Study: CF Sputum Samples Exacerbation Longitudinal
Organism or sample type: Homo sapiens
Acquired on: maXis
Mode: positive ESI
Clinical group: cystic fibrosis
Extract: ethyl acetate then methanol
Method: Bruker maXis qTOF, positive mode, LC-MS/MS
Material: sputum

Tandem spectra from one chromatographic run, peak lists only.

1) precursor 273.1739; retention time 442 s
-----
122.0343 | 2744
131.0374 | 2976
140.0427 | 9999
149.0458 | 2883
156.0557 | 2744
186.9347 | 2837
203.9471 | 3069
214.9196 | 3115
223.0507 | 2790
230.9334 | 2883
233.9311 | 2790
239.9384 | 3257
242.9225 | 2651
247.1281 | 2883
249.0654 | 2697
252.9088 | 3069
255.1292 | 3396
260.9218 | 3210
-----

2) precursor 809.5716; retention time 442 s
-----
105.1130 | 1582
146.9854 | 1610
184.0746 | 9999
625.5331 | 2429
625.7927 | 1582
641.7903 | 1694
651.5986 | 1582
669.9539 | 2005
682.7951 | 2231
688.2717 | 2597
697.7020 | 2175
709.2355 | 2005
719.7151 | 1638
749.5060 | 3134
750.6282 | 1582
751.5375 | 1752
753.5591 | 1582
809.5700 | 9491
-----

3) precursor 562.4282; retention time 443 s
-----
104.1076 | 9999
125.0011 | 1077
165.1650 | 1115
184.0749 | 3156
185.0836 | 1305
240.0978 | 1379
305.0611 | 1153
308.8618 | 1039
339.2339 | 983
345.1167 | 1077
382.2888 | 983
384.8067 | 1247
413.2673 | 1058
432.3069 | 1115
473.2558 | 1020
480.8453 | 1001
496.3696 | 1305
562.4330 | 5820
-----

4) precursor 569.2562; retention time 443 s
-----
140.9605 | 3635
141.1638 | 4965
240.8827 | 3845
341.1610 | 3357
344.2373 | 3776
354.2343 | 3217
365.3591 | 3706
411.2509 | 3916
414.8385 | 3427
422.1383 | 5102
424.4805 | 3916
465.1770 | 3217
472.8446 | 3776
475.8137 | 3567
484.8073 | 3916
503.1098 | 3496
556.7926 | 3845
569.2586 | 9999
-----

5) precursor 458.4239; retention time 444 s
-----
98.1000 | 2834
109.1108 | 3415
125.1347 | 2959
152.1056 | 2707
156.1404 | 4709
172.9430 | 2417
174.1529 | 9999
228.9025 | 2291
325.3145 | 6039
327.3091 | 2250
332.2188 | 2291
332.2426 | 2876
337.2025 | 2291
339.2191 | 7167
349.1696 | 3166
363.2053 | 2458
440.4128 | 2333
458.4267 | 2917
-----

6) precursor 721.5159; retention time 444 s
-----
124.9967 | 810
184.0744 | 9237
185.0786 | 1494
186.0813 | 938
222.1065 | 1065
268.2378 | 938
272.1208 | 715
504.3024 | 715
539.7883 | 763
570.8227 | 715
571.2745 | 684
585.2440 | 699
587.0990 | 810
598.9242 | 763
619.0995 | 859
620.8041 | 747
718.5767 | 699
721.5141 | 9999
-----

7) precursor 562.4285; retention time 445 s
-----
95.0846 | 3589
104.1098 | 8398
124.9989 | 3525
164.9911 | 3525
174.0230 | 3332
184.0734 | 9423
185.0850 | 3654
284.7829 | 3845
322.2244 | 4038
340.0885 | 3269
365.3286 | 3398
374.9004 | 3462
386.9883 | 3654
404.4944 | 3781
413.2834 | 3462
424.4887 | 4743
448.3344 | 4231
562.4230 | 9999
-----

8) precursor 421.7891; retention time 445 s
-----
125.0010 | 2192
155.0112 | 3520
217.0636 | 2093
253.1114 | 2756
313.2095 | 2925
321.2102 | 5082
331.2264 | 2491
339.2231 | 9999
340.2227 | 2491
343.2129 | 3188
346.1490 | 2624
346.8752 | 2524
355.2839 | 2192
357.2298 | 3921
358.2590 | 2624
378.0321 | 2358
406.2334 | 2225
419.2560 | 2325
-----

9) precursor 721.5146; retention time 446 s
-----
98.9877 | 617
133.0871 | 673
135.0009 | 573
184.0751 | 9999
185.0782 | 651
351.2217 | 507
363.9301 | 595
371.1757 | 584
411.2145 | 606
482.3576 | 948
503.2393 | 673
511.1861 | 507
526.7547 | 684
662.6846 | 606
669.7118 | 629
674.7531 | 507
716.3448 | 606
721.5167 | 8222
-----

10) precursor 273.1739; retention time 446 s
-----
114.9175 | 5375
131.0014 | 4621
131.0310 | 5795
133.0067 | 4621
140.0408 | 9999
144.9509 | 7143
149.0511 | 5209
161.0121 | 5043
165.0576 | 4958
175.0300 | 5292
176.9414 | 4790
186.9269 | 4873
190.1566 | 6132
204.9403 | 4873
205.0413 | 5126
209.9392 | 5463
230.9183 | 4873
238.0800 | 5126
-----

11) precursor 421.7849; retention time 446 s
-----
184.0723 | 7006
240.9183 | 2109
272.1536 | 2279
313.2063 | 2688
314.2126 | 3198
315.2038 | 2347
321.2147 | 6396
331.2147 | 2245
339.2243 | 9999
340.2244 | 2993
355.3890 | 2688
356.8838 | 2245
357.2354 | 4965
362.2312 | 2210
392.7924 | 2245
419.2543 | 3469
420.2309 | 2347
420.2705 | 4353
-----

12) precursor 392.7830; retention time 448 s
-----
107.9663 | 2805
131.0925 | 2317
184.0804 | 2479
258.1197 | 2236
267.1630 | 3618
274.1666 | 2276
285.1786 | 9999
291.0776 | 2398
291.1659 | 2519
294.9060 | 2561
297.9356 | 2317
303.1888 | 8656
321.2116 | 2519
324.3535 | 2317
337.2091 | 2276
339.2265 | 3862
369.1693 | 3659
374.2648 | 2479
-----

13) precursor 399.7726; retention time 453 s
-----
161.0299 | 3020
166.0640 | 1675
184.0793 | 1776
223.0537 | 2817
236.1564 | 1700
295.1944 | 3781
296.2045 | 2234
313.2079 | 3401
321.2096 | 9999
326.8853 | 1649
330.2222 | 1853
331.0690 | 1700
331.2208 | 3249
339.2253 | 8705
340.2241 | 3147
349.2231 | 2005
357.2386 | 4721
381.8454 | 1752
-----

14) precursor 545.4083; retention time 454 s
-----
214.0845 | 532
214.9400 | 471
247.0749 | 514
300.9283 | 453
307.1643 | 532
311.1921 | 610
331.2239 | 680
339.2705 | 471
360.1509 | 471
372.1502 | 584
406.7831 | 663
413.1378 | 584
433.9969 | 523
443.1745 | 488
445.2088 | 532
447.7235 | 645
478.3523 | 488
545.4073 | 9999
-----

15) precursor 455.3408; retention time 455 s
-----
104.1095 | 1064
157.0642 | 1045
199.1300 | 1160
293.8719 | 1141
294.9100 | 1178
295.2016 | 1426
306.8818 | 1236
313.2018 | 2129
316.8879 | 1064
331.2148 | 2186
339.2379 | 1197
374.4227 | 1083
376.0149 | 1083
404.3263 | 1255
414.3199 | 1103
419.2711 | 1426
453.3271 | 1312
455.3387 | 9999
-----

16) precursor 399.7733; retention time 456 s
-----
131.0378 | 1966
182.0313 | 2575
224.0803 | 2106
258.0505 | 1717
275.9986 | 2023
295.1936 | 3325
313.2062 | 4072
314.2169 | 2298
321.2131 | 9276
322.2123 | 5346
331.2174 | 4985
332.2229 | 1800
339.2230 | 9999
340.2259 | 2715
354.8752 | 2824
357.2313 | 5927
359.0187 | 1800
367.8817 | 1911
-----

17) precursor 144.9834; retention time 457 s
-----
103.9572 | 2719
116.0017 | 5527
121.9678 | 3071
124.0142 | 9999
131.9621 | 1930
133.9598 | 4824
-----

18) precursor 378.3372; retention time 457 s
-----
96.0866 | 2534
104.1034 | 3664
107.9663 | 2761
113.0139 | 2671
121.0324 | 3166
157.0493 | 2805
186.1030 | 2715
220.1385 | 2489
223.0685 | 2761
271.0515 | 2578
292.9175 | 2895
295.9044 | 2671
296.2033 | 2895
311.1939 | 9999
312.1843 | 4797
313.2105 | 5385
329.1969 | 3484
331.9278 | 3076
-----

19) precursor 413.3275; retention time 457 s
-----
112.9921 | 952
181.0258 | 980
216.9873 | 635
235.1381 | 607
277.3327 | 738
292.9106 | 616
295.1964 | 4182
296.2010 | 878
313.2091 | 7074
314.2108 | 1924
319.1999 | 924
321.2137 | 793
331.2182 | 5180
332.2235 | 1008
339.2249 | 1970
349.2351 | 710
370.8871 | 1036
413.3282 | 9999
-----

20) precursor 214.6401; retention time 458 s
-----
112.9908 | 2021
131.0024 | 9999
131.0242 | 1241
131.0720 | 532
132.8920 | 709
145.0180 | 2127
149.0107 | 3403
158.9229 | 1950
167.0220 | 1631
170.9648 | 2517
171.0923 | 1560
173.1891 | 1489
174.9720 | 1737
183.9346 | 2092
195.2482 | 2304
204.9403 | 1880
-----

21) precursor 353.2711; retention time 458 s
-----
78.0070 | 2274
112.0294 | 4765
113.0393 | 2563
131.0037 | 8193
132.0055 | 5126
149.0154 | 3645
201.0161 | 2491
271.9271 | 2780
293.2002 | 2527
295.2010 | 5053
296.2028 | 3320
297.2017 | 3574
313.2052 | 5742
314.2079 | 9999
316.1974 | 3105
331.2169 | 6030
332.2201 | 6171
347.1829 | 2563
-----

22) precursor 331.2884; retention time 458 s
-----
93.0693 | 2230
95.0850 | 9999
97.1020 | 1954
98.1085 | 2005
101.0597 | 1554
103.0736 | 1980
109.1017 | 5185
123.1160 | 3684
124.1260 | 1328
130.9991 | 1880
137.1302 | 1478
153.1235 | 1254
199.0626 | 1354
206.9051 | 1404
290.8943 | 1604
295.1988 | 1528
297.1666 | 1478
303.8665 | 1629
-----

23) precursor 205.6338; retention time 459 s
-----
91.0566 | 643
95.0813 | 1299
98.9759 | 1601
99.9782 | 761
100.9936 | 1299
103.0218 | 787
109.1023 | 709
112.9694 | 617
112.9922 | 2834
113.9892 | 735
125.9843 | 696
131.0029 | 9999
132.0101 | 656
133.0343 | 696
149.0148 | 3005
151.0226 | 643
156.0532 | 709
193.9600 | 774
-----

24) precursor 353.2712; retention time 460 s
-----
107.0912 | 2384
112.0285 | 2086
112.9927 | 3742
131.0027 | 6288
132.0079 | 2020
135.9980 | 1987
149.0130 | 2846
194.9174 | 2318
198.9784 | 2053
252.9342 | 1953
295.1950 | 3410
298.1967 | 2086
313.2061 | 9999
314.2065 | 1987
318.2032 | 2649
331.2217 | 3310
332.2183 | 2981
335.2123 | 3244
-----

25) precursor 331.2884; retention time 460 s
-----
95.0845 | 9999
95.0866 | 7558
107.0892 | 3364
108.0883 | 3088
109.1026 | 8110
116.0575 | 2949
123.1249 | 3686
131.0833 | 4931
135.1198 | 5668
136.9321 | 2949
138.1369 | 2810
145.1067 | 2810
157.1041 | 2903
175.1458 | 2949
181.1061 | 2810
230.9908 | 3134
245.9625 | 2719
260.9186 | 2903
-----

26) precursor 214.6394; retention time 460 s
-----
98.9738 | 1626
100.9877 | 2195
112.9914 | 4714
114.0211 | 2439
128.9842 | 1910
131.0039 | 9999
133.0113 | 3252
134.9949 | 1708
140.9227 | 1260
149.0133 | 6054
150.0181 | 2927
167.0325 | 2519
170.0993 | 1666
174.9799 | 1423
181.0499 | 2763
184.1047 | 1992
199.1103 | 1992
208.9945 | 1992
-----

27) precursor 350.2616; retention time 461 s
-----
95.0851 | 5507
112.0258 | 8261
131.0023 | 5073
173.1236 | 4057
175.1485 | 4348
179.1083 | 3913
193.1294 | 5000
194.1347 | 4638
212.1336 | 5073
223.0562 | 9130
231.1415 | 4421
233.0918 | 4274
280.9303 | 4274
302.8959 | 6015
313.2133 | 9999
314.2117 | 4057
331.2186 | 7607
332.2216 | 4204
-----

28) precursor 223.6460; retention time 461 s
-----
91.0547 | 1844
114.9581 | 2427
124.1082 | 1650
131.0020 | 9999
137.9733 | 1683
139.0155 | 2007
140.9652 | 3108
145.0300 | 1974
149.0129 | 2912
157.1091 | 2038
158.9700 | 1618
166.1666 | 1942
167.0271 | 1877
170.9648 | 1618
180.9561 | 1813
200.9512 | 2007
203.9130 | 2201
212.1365 | 1715
-----

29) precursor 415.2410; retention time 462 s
-----
109.0692 | 1824
119.0872 | 1988
163.0186 | 1795
164.0135 | 1878
227.0604 | 1824
253.9100 | 2044
295.1976 | 4697
313.2086 | 9667
314.2083 | 2375
321.2163 | 5771
331.2185 | 9999
337.1978 | 3122
339.2251 | 6215
340.2282 | 2016
349.2198 | 2375
357.2232 | 1878
371.2217 | 2486
413.3277 | 3093
-----

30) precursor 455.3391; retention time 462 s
-----
97.9725 | 447
128.0118 | 463
136.9303 | 455
180.0230 | 463
223.1696 | 471
228.9747 | 471
256.8901 | 503
295.1996 | 1150
296.1985 | 591
313.2081 | 1285
314.2196 | 463
321.2192 | 471
331.2198 | 2020
332.2259 | 831
337.0453 | 495
350.2228 | 559
436.4257 | 487
455.3377 | 9999
-----

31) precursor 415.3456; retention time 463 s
-----
109.1024 | 4253
116.0575 | 2717
125.0049 | 3779
163.0167 | 5551
166.0640 | 2678
251.1269 | 2717
273.1986 | 2678
281.1873 | 2756
302.9548 | 2795
305.2245 | 2912
313.2089 | 5629
331.2166 | 4526
339.2208 | 9999
343.1993 | 3110
357.2356 | 3581
359.2502 | 2993
363.2357 | 2717
378.2952 | 2756
-----

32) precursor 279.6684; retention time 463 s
-----
95.0884 | 5712
103.0218 | 6430
114.0275 | 6835
128.1087 | 9999
135.1175 | 6122
166.9320 | 6225
171.9603 | 5815
177.1665 | 7651
185.9211 | 5307
195.0536 | 5307
205.0437 | 9794
207.0435 | 5410
220.9424 | 5507
233.1069 | 6430
233.9311 | 5917
240.2684 | 6020
260.9186 | 5507
263.1060 | 5917
-----

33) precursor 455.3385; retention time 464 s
-----
135.0134 | 569
189.0276 | 642
224.9988 | 621
231.9355 | 662
280.9537 | 662
294.9340 | 642
308.8898 | 683
313.2107 | 849
319.1949 | 1025
326.1948 | 590
331.2170 | 632
332.8567 | 580
381.0369 | 735
381.4216 | 818
409.1750 | 600
417.8151 | 590
437.5198 | 611
455.3387 | 9999
-----

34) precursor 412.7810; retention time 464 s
-----
177.1639 | 1664
226.1227 | 1334
269.1251 | 1601
293.6877 | 1417
299.1357 | 1437
310.9253 | 1417
313.2065 | 1930
321.2101 | 4619
322.2132 | 2012
331.2251 | 1827
337.2110 | 1376
339.2229 | 9999
340.2224 | 3532
343.1906 | 1478
371.7702 | 1520
385.8068 | 1334
391.7794 | 1540
411.1935 | 1766
-----

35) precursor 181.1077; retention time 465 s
-----
97.9706 | 5454
104.9967 | 2561
107.0850 | 4875
110.9740 | 4050
112.9948 | 3884
119.0829 | 3305
120.9974 | 4462
121.1025 | 3967
125.0790 | 3056
132.9975 | 9999
134.9417 | 2148
136.9582 | 3305
140.9487 | 2231
141.0550 | 5620
147.0237 | 3305
162.9371 | 4050
169.0161 | 3635
177.0315 | 4296
-----

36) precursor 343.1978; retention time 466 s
-----
84.9634 | 1105
105.0191 | 1142
110.9766 | 1142
120.0535 | 1234
121.1003 | 3020
134.9463 | 1380
161.0677 | 1086
162.1404 | 1124
165.0203 | 1621
179.0417 | 1105
183.0332 | 1344
183.0638 | 1215
189.0331 | 1124
225.0795 | 1197
237.0463 | 1234
260.9379 | 1234
263.0981 | 1988
343.1971 | 9999
-----

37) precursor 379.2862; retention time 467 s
-----
198.9728 | 2873
217.1017 | 2978
221.9671 | 3564
223.9076 | 3564
236.2411 | 3244
256.8933 | 5317
275.8630 | 3244
276.8949 | 9999
294.9104 | 3086
298.9120 | 2873
312.9170 | 4521
314.9141 | 2873
320.9110 | 3137
321.2034 | 4043
322.2136 | 3510
331.2142 | 5746
337.2134 | 3086
341.3522 | 4043
-----

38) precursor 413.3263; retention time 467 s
-----
125.0024 | 3872
136.9326 | 2517
163.0195 | 1853
198.9671 | 1710
231.0725 | 2042
240.0435 | 1567
243.0963 | 1615
274.1633 | 1805
303.8492 | 1472
305.2350 | 1544
321.2122 | 4299
331.2101 | 1758
339.2241 | 9999
340.2289 | 3205
357.2306 | 3349
359.2450 | 2090
372.8877 | 1733
413.3285 | 9501
-----

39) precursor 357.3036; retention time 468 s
-----
95.0904 | 3525
107.0892 | 2946
109.0996 | 3369
111.0863 | 3842
116.9662 | 3369
121.1010 | 3000
154.9414 | 3369
186.9209 | 3051
188.9236 | 3315
222.9318 | 3210
256.1347 | 3630
267.8793 | 3051
297.9047 | 3051
306.9202 | 3842
308.0579 | 3210
312.2286 | 3525
319.1932 | 5107
337.2103 | 9999
-----

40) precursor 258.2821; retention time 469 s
-----
98.9738 | 6450
107.0809 | 2749
108.9965 | 2060
112.0259 | 2252
119.0004 | 4084
121.1014 | 3779
123.0308 | 2328
131.0020 | 9999
135.1166 | 2556
149.0138 | 5341
171.1053 | 2556
175.0853 | 2137
184.9157 | 2634
198.9194 | 2367
216.9268 | 4199
234.9417 | 3474
236.9532 | 2099
251.0512 | 2137
-----

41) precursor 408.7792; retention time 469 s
-----
105.0701 | 3112
163.0133 | 2878
184.0752 | 6650
195.0592 | 3208
223.1458 | 3020
231.2107 | 2925
260.9283 | 3020
264.2668 | 6318
265.2620 | 3584
299.1942 | 4199
313.2057 | 6318
315.2690 | 3112
319.1979 | 3112
331.2205 | 3632
334.8640 | 3208
337.2075 | 9999
338.2171 | 6132
391.7833 | 3020
-----

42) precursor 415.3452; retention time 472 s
-----
95.0904 | 3154
163.0147 | 5615
209.0578 | 3635
222.0264 | 3689
240.0309 | 3208
279.1519 | 2995
284.8878 | 3154
287.1353 | 2995
321.2146 | 5883
337.2113 | 3100
339.2244 | 9999
340.2335 | 7377
350.8526 | 3315
357.2361 | 7485
369.2103 | 6899
371.2356 | 4384
397.2780 | 3208
413.3291 | 3369
-----

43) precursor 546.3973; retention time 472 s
-----
117.0717 | 1892
119.0867 | 5375
120.0949 | 3003
133.0656 | 2641
155.0118 | 3903
156.0134 | 1892
337.2208 | 1651
341.2198 | 1651
370.2216 | 2312
374.3817 | 9999
392.3926 | 3723
394.3955 | 2071
431.1201 | 1861
472.3630 | 1892
475.8050 | 1771
528.3799 | 1832
529.4019 | 1711
546.4036 | 3064
-----

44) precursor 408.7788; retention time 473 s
-----
104.1074 | 3781
208.0125 | 3134
252.1277 | 3235
264.2694 | 5224
283.6857 | 3681
295.2010 | 4079
313.2084 | 4128
319.2020 | 4726
321.2060 | 4775
323.1825 | 3532
331.2183 | 9999
341.2294 | 3532
348.8870 | 3332
355.1864 | 2986
356.1795 | 3383
369.2084 | 3383
370.8767 | 3930
374.0300 | 3432
-----

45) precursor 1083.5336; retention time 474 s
-----
538.4713 | 207
553.2634 | 9999
554.2653 | 4301
555.2650 | 1456
-----

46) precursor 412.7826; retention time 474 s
-----
119.0872 | 1103
124.9958 | 1448
184.0696 | 1120
281.1606 | 1138
282.6877 | 1189
320.1958 | 1638
321.2118 | 3689
322.2124 | 1241
324.2523 | 1155
331.2252 | 1362
333.8549 | 1172
337.2075 | 1604
339.2253 | 9999
340.2285 | 2861
352.3938 | 1155
357.2382 | 1655
359.2903 | 1189
393.2913 | 1258
-----

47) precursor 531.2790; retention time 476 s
-----
104.0627 | 1551
115.0413 | 1217
119.0874 | 9999
120.0899 | 3244
133.0642 | 3103
134.0738 | 1446
135.0815 | 2010
171.1131 | 1005
243.1100 | 1041
263.1259 | 1534
264.1562 | 1252
267.0884 | 1005
303.6896 | 1094
337.2134 | 1041
362.8640 | 1005
393.4633 | 1164
476.0003 | 1023
511.1455 | 1128
-----

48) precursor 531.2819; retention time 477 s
-----
119.0863 | 9999
120.0930 | 3383
120.9623 | 2374
133.0664 | 3535
154.0212 | 3081
173.0398 | 2827
223.1399 | 3132
240.0278 | 3383
263.1189 | 2323
300.3003 | 2827
339.2303 | 2878
348.8982 | 2929
382.8338 | 2929
403.3744 | 2929
404.3103 | 2878
457.7126 | 2575
473.9834 | 2878
504.3578 | 2778
-----

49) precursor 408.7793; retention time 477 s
-----
110.9751 | 4570
185.0845 | 4284
241.9340 | 5214
245.1672 | 4143
292.9006 | 7001
295.1993 | 5141
313.2062 | 9999
315.2493 | 8500
316.0134 | 4143
319.1558 | 5000
321.2149 | 5644
331.2175 | 6357
339.2331 | 5141
344.9171 | 4929
355.2052 | 4428
357.2257 | 4213
367.1149 | 4643
406.8072 | 5000
-----

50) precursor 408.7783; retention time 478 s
-----
107.0830 | 3711
131.0007 | 4150
184.0723 | 4528
185.0808 | 4401
243.1335 | 4716
291.2406 | 4592
292.8994 | 3711
313.2122 | 8490
322.2101 | 3647
331.2179 | 9999
337.2171 | 5786
339.2212 | 4025
340.2353 | 4340
343.3554 | 3899
357.2345 | 3774
385.7872 | 4653
386.7886 | 4843
407.2055 | 3835
-----

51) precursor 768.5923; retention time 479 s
-----
164.0092 | 2057
183.0235 | 1014
184.0748 | 9999
185.0781 | 1114
198.9812 | 1114
359.1998 | 843
376.3159 | 829
459.2510 | 857
504.3783 | 785
563.5379 | 2329
605.5702 | 857
606.5610 | 829
707.5027 | 1043
709.5186 | 3786
710.5114 | 2114
747.4581 | 800
748.6121 | 914
768.5909 | 3286
-----

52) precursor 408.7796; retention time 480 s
-----
105.0722 | 3283
147.1175 | 7675
148.1220 | 3132
184.0767 | 6616
190.1731 | 3283
295.1956 | 4292
314.0882 | 3132
323.9916 | 3635
324.1277 | 3686
324.2496 | 3132
331.2158 | 9999
338.2119 | 3181
338.3327 | 3535
341.2345 | 5556
355.2127 | 3535
355.8694 | 3686
357.2335 | 3789
365.1408 | 5048
-----

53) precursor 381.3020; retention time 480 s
-----
115.0861 | 2032
133.1090 | 1903
147.1180 | 9999
149.1234 | 1871
201.1346 | 1774
214.2549 | 1677
237.0401 | 2258
252.9247 | 1710
271.0810 | 2678
281.0338 | 1838
283.2066 | 1903
292.9311 | 2064
294.9750 | 1677
295.1219 | 2387
305.0511 | 1710
312.3306 | 1903
342.2499 | 1871
345.0797 | 2484
-----

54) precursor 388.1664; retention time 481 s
-----
105.0701 | 1161
147.1178 | 9999
148.1220 | 980
161.1348 | 3286
190.1661 | 1125
254.9290 | 1089
306.1710 | 1107
342.9167 | 1070
345.2255 | 980
347.1458 | 980
356.1360 | 1289
356.2411 | 998
365.1596 | 1633
365.6635 | 1070
374.1378 | 1161
376.6519 | 1034
385.6661 | 1343
386.3582 | 1034
-----

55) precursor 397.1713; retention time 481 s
-----
92.0621 | 850
132.0925 | 1128
134.1084 | 903
147.1180 | 9999
148.1217 | 1315
161.1338 | 2125
189.1645 | 3401
289.0845 | 823
295.1995 | 1355
313.2056 | 1567
321.2165 | 1487
338.1314 | 1075
339.2253 | 2403
347.1362 | 1049
356.1425 | 1355
365.1131 | 903
365.1487 | 4528
374.1537 | 1009
-----

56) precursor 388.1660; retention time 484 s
-----
137.1330 | 2968
147.1170 | 3855
169.0834 | 2707
189.1644 | 3488
192.0770 | 2707
197.0795 | 2812
212.9460 | 3332
238.1230 | 2917
266.9583 | 2968
310.9218 | 2812
313.2072 | 2707
331.2102 | 3593
345.2133 | 9999
347.1940 | 2500
349.2254 | 2917
366.1355 | 2605
368.1948 | 2707
369.2266 | 2968
-----

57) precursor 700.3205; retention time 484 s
-----
184.0725 | 335
185.0781 | 204
226.9538 | 408
288.9221 | 361
337.2756 | 211
411.1580 | 259
459.2382 | 222
462.2199 | 208
480.7362 | 215
495.2174 | 233
582.2466 | 226
644.1016 | 229
658.0970 | 320
659.2933 | 9999
660.2950 | 3198
661.2980 | 1421
662.2903 | 251
677.3077 | 517
-----

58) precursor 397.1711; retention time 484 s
-----
91.0547 | 2490
133.9840 | 4189
147.1160 | 5454
240.0247 | 2727
293.1756 | 2372
295.2032 | 5532
313.2058 | 4860
314.2147 | 3320
315.2426 | 2766
321.2152 | 8891
331.2173 | 4111
339.2231 | 9999
340.2248 | 3874
342.8872 | 2331
356.1397 | 3398
357.2298 | 5297
371.2471 | 4072
388.7795 | 2885
-----

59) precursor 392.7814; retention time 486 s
-----
149.0251 | 7161
184.0777 | 9999
196.1335 | 7161
265.1015 | 6213
295.1924 | 9266
305.2350 | 6529
313.2058 | 9999
319.1878 | 6422
321.2216 | 6106
337.2019 | 8526
339.2264 | 8002
339.2632 | 9582
345.1944 | 6314
348.2071 | 6422
350.9010 | 6213
352.9021 | 6738
354.8976 | 6314
371.7608 | 6738
-----

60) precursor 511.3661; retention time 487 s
-----
153.0668 | 1582
184.0750 | 1645
267.1274 | 2057
282.3197 | 1741
288.9221 | 1614
292.9106 | 1867
308.9023 | 1550
335.3485 | 1614
339.2302 | 3672
366.9471 | 1709
390.9014 | 1741
405.2833 | 1582
412.8466 | 1836
424.0623 | 1709
448.2922 | 1677
450.3213 | 1550
509.3479 | 2531
511.3677 | 9999
-----

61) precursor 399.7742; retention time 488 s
-----
141.1661 | 1555
156.1900 | 1753
180.9659 | 1605
262.9220 | 1678
295.1953 | 3161
296.1931 | 2098
312.8773 | 1456
313.2092 | 4196
321.2059 | 2098
331.2148 | 4838
333.2598 | 1555
336.3844 | 1900
337.2061 | 1432
338.1680 | 1456
339.2217 | 9999
340.2207 | 3037
357.2316 | 4148
385.3365 | 2148
-----

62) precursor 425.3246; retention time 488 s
-----
139.0531 | 6772
147.1154 | 5912
150.0483 | 6879
162.9486 | 7094
163.0159 | 6235
180.9624 | 9999
181.0391 | 6772
216.9844 | 6557
224.9138 | 6127
240.0326 | 6664
242.0671 | 5805
290.9011 | 6879
295.1960 | 7743
336.8517 | 6127
339.2261 | 6127
354.2343 | 5912
397.3614 | 6450
416.7946 | 5912
-----

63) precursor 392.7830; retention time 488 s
-----
123.0374 | 3960
149.0227 | 4870
180.9588 | 3506
276.9251 | 3635
278.0988 | 3960
295.2006 | 3767
304.2136 | 3701
313.2088 | 8764
320.9752 | 3635
321.2126 | 7011
331.2066 | 3310
334.2597 | 4091
335.2392 | 3767
337.2049 | 9999
339.2240 | 8310
340.2096 | 3960
351.2329 | 3376
365.2563 | 4804
-----

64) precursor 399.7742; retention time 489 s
-----
121.1046 | 2281
125.0278 | 2319
147.1257 | 2510
184.0777 | 4904
256.9603 | 2472
258.8108 | 2927
272.1503 | 2395
277.1670 | 2927
313.2072 | 8744
321.2111 | 7680
322.2198 | 2890
331.2211 | 9428
335.2028 | 2243
339.2246 | 9999
340.2266 | 5019
357.2343 | 3459
372.2577 | 2281
384.3345 | 2433
-----

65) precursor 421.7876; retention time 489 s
-----
145.1043 | 2425
272.1526 | 2978
295.1959 | 6342
296.1998 | 2553
313.2044 | 5449
318.8892 | 2724
321.2132 | 3618
322.2298 | 4638
331.2190 | 9828
339.2220 | 9999
340.2273 | 6381
342.8393 | 2553
343.1895 | 2468
343.2153 | 2639
359.2488 | 2510
399.3037 | 3191
407.8033 | 3361
416.3155 | 2639
-----

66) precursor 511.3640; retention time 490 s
-----
191.1294 | 1794
226.9584 | 1904
227.0904 | 2087
236.9207 | 1977
277.1239 | 2051
286.2861 | 2014
295.2061 | 1941
304.8873 | 1941
335.2610 | 2014
360.8840 | 1977
400.9757 | 2197
403.7862 | 2087
404.8507 | 2344
444.1680 | 1794
490.2034 | 1904
504.3739 | 1867
509.3159 | 1831
511.3674 | 9999
-----

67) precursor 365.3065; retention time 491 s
-----
95.0865 | 3972
124.0107 | 3830
131.0014 | 4892
134.9446 | 3545
136.0746 | 3618
137.1190 | 3972
149.0164 | 3403
165.9793 | 4680
170.9648 | 4680
207.1084 | 3191
226.9674 | 4255
295.2040 | 3618
313.2076 | 5532
314.2081 | 2978
321.1178 | 4326
322.7712 | 2978
331.2248 | 9999
332.2397 | 3901
-----

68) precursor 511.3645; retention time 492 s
-----
117.0910 | 480
139.1446 | 531
209.0319 | 571
212.9199 | 612
230.9424 | 592
231.9719 | 480
259.0798 | 571
313.2141 | 531
331.2139 | 785
337.1915 | 571
386.2956 | 531
450.2411 | 510
461.2446 | 490
487.1849 | 520
491.2835 | 694
492.4488 | 531
509.3432 | 541
511.3652 | 9999
-----

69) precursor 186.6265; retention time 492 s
-----
109.1004 | 4306
114.9559 | 3357
116.9253 | 1678
149.1192 | 9999
170.1019 | 4670
171.0949 | 4087
184.0102 | 4453
-----

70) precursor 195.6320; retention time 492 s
-----
95.0516 | 2146
107.0603 | 2602
112.1123 | 2054
121.0258 | 2329
123.0529 | 2512
138.9521 | 1416
149.0602 | 1826
156.9637 | 5707
170.9585 | 2649
174.9735 | 9999
-----

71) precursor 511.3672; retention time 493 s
-----
115.0328 | 718
151.1449 | 718
171.0611 | 748
174.9378 | 821
220.9424 | 748
227.0874 | 879
232.9277 | 909
261.9709 | 689
331.2175 | 748
368.2941 | 953
381.3030 | 821
405.7923 | 850
409.9362 | 850
423.7960 | 777
452.7996 | 733
471.3008 | 879
509.2889 | 689
511.3658 | 9999
-----

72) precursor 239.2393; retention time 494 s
-----
94.0665 | 5795
97.9898 | 4958
98.9758 | 9579
109.1004 | 6132
112.9920 | 4453
119.0221 | 5712
126.0379 | 5712
130.9980 | 2856
134.9463 | 4707
149.0189 | 9999
149.1136 | 1261
178.9644 | 4707
190.9698 | 4873
-----

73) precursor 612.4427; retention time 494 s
-----
137.0607 | 2467
146.9851 | 2013
193.1017 | 1915
226.9626 | 2175
252.1277 | 2077
259.0766 | 2046
301.2149 | 1980
302.2209 | 1883
313.2740 | 1817
372.8762 | 1883
435.3204 | 1948
464.3790 | 1753
480.8497 | 1721
482.9861 | 1850
509.3473 | 1688
548.4462 | 1850
553.3704 | 9999
610.4443 | 1948
-----

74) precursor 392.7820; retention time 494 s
-----
104.1091 | 6142
105.1395 | 5790
149.0223 | 9823
211.0972 | 4736
217.1486 | 5439
261.1587 | 5175
289.1454 | 5263
295.2040 | 4912
313.2102 | 8598
314.2117 | 5087
321.2162 | 9999
331.2167 | 7280
339.2260 | 8857
357.2253 | 4824
360.2453 | 4736
374.2956 | 4912
381.2467 | 4824
389.8004 | 6054
-----
